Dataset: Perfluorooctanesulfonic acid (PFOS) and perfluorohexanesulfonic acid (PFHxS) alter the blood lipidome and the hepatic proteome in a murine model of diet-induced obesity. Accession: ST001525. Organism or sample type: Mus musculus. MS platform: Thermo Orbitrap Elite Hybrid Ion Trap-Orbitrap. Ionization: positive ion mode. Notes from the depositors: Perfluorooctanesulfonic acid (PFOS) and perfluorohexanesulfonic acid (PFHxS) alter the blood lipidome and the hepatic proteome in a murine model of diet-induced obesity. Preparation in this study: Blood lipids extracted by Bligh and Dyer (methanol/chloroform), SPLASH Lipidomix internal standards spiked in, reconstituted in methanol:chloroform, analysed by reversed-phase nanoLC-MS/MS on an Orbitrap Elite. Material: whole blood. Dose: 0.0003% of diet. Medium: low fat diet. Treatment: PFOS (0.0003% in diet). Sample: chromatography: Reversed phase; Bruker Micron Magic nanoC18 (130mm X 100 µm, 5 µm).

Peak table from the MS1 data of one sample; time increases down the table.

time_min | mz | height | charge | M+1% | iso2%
45.39 | 628.513 | 1.7e4 | 1 | 41 | -
45.39 | 675.378 | 1.6e4 | 1 | 29 | -
45.39 | 358.071 | 1.6e4 | - | - | -
45.39 | 656.139 | 1.5e4 | - | - | -
45.39 | 719.404 | 1.5e4 | - | - | -
45.39 | 708.457 | 9.5e3 | 2 | 83 | -
45.39 | 669.153 | 9.4e3 | - | - | -
45.39 | 569.401 | 9.3e3 | - | - | -
45.39 | 657.454 | 8.7e3 | - | - | -
45.39 | 763.516 | 8.1e3 | - | - | -
45.39 | 701.479 | 7.5e3 | - | - | -
45.39 | 686.443 | 6.9e3 | - | - | -
45.39 | 462.948 | 6.0e3 | - | - | -
45.39 | 851.570 | 5.3e3 | - | - | -
45.39 | 664.932 | 5.2e3 | - | - | -
45.39 | 683.006 | 4.6e3 | - | - | -
45.46 | 1021.236 | 4.0e4 | - | - | -
45.46 | 728.161 | 3.9e4 | 1 | 38 | -
45.46 | 857.184 | 3.1e4 | - | - | -
45.46 | 929.266 | 2.8e4 | 1 | 34 | -
45.46 | 859.182 | 1.8e4 | - | - | -
45.46 | 383.331 | 1.5e4 | - | - | -
45.46 | 1023.211 | 1.1e4 | 1 | 76 | -
45.46 | 358.048 | 1.1e4 | - | - | -
45.46 | 763.430 | 9.3e3 | - | - | -
45.46 | 562.143 | 9.1e3 | 1 | 59 | -
45.46 | 433.064 | 7.3e3 | - | - | -
45.46 | 801.519 | 7.0e3 | - | - | -
45.46 | 461.951 | 6.8e3 | - | - | -
45.46 | 807.543 | 6.5e3 | - | - | -
45.46 | 772.078 | 5.9e3 | - | - | -
45.46 | 723.524 | 5.7e3 | - | - | -
45.46 | 788.109 | 5.3e3 | - | - | -
45.46 | 1193.299 | 4.6e3 | - | - | -
45.46 | 582.121 | 4.6e3 | - | - | -
45.46 | 421.992 | 4.6e3 | - | - | -
45.46 | 784.582 | 4.4e3 | - | - | -
45.46 | 509.098 | 4.3e3 | - | - | -
45.53 | 1072.305 | 4.2e4 | 1 | 98 | 102
45.53 | 1221.343 | 3.3e4 | 1 | 97 | 65
